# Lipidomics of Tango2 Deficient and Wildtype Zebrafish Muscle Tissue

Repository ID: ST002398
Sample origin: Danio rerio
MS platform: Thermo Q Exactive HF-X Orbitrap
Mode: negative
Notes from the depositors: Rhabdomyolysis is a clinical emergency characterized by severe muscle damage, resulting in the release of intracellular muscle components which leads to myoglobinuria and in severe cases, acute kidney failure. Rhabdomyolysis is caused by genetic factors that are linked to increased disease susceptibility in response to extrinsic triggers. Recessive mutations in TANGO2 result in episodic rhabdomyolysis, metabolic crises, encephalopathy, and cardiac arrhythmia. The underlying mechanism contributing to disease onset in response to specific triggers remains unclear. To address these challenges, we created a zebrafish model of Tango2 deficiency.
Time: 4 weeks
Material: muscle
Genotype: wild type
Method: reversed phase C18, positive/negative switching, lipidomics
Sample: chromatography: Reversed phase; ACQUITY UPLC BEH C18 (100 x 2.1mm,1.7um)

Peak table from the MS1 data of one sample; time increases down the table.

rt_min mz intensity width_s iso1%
7.97 483.4428 1.1e6 10 -
7.97 936.5104 5.2e5 12 -
7.97 286.9929 5.0e5 54 -
7.97 914.5420 4.5e5 10 -
7.97 579.0527 4.4e5 15 -
7.97 1591.0368 4.1e5 7 -
7.97 780.5212 3.6e5 11 -
7.97 635.5269 3.2e5 12 -
7.97 637.5438 3.0e5 26 -
7.97 395.0127 2.7e5 11 -
7.99 886.5173 1.2e6 11 57
7.99 593.5169 9.4e5 26 53
7.99 857.5124 5.3e5 6 -
7.99 736.5880 4.5e5 15 -
7.99 970.4674 4.3e5 8 -
7.99 461.0033 3.9e5 21 -
7.99 823.0758 3.6e5 34 -
7.99 930.5265 2.7e5 6 -
8.01 855.5054 2.4e6 10 -
8.01 964.5334 8.2e5 8 57
8.01 1536.0119 8.0e5 7 -
8.01 1658.0384 5.9e5 14 -
8.01 719.4674 5.2e5 8 -
8.01 609.5109 4.1e5 19 -
8.01 1538.0170 3.8e5 5 -
8.01 637.5790 3.4e5 11 -
8.01 693.5693 2.8e5 10 -
8.01 387.0246 2.5e5 22 -
8.01 707.5854 2.5e5 12 -
8.04 218.9070 1.5e6 43 -
8.04 913.5370 9.3e5 11 -
8.04 1730.0456 7.6e5 8 72
8.04 590.4468 6.2e5 8 -
8.04 774.5107 5.6e5 20 -
8.04 816.5425 4.4e5 5 -
8.04 832.4964 4.4e5 7 -
8.04 471.0253 2.7e5 43 -
8.04 460.1554 2.7e5 19 -
8.06 1656.0345 7.9e5 14 -
8.06 862.6329 6.5e5 10 -
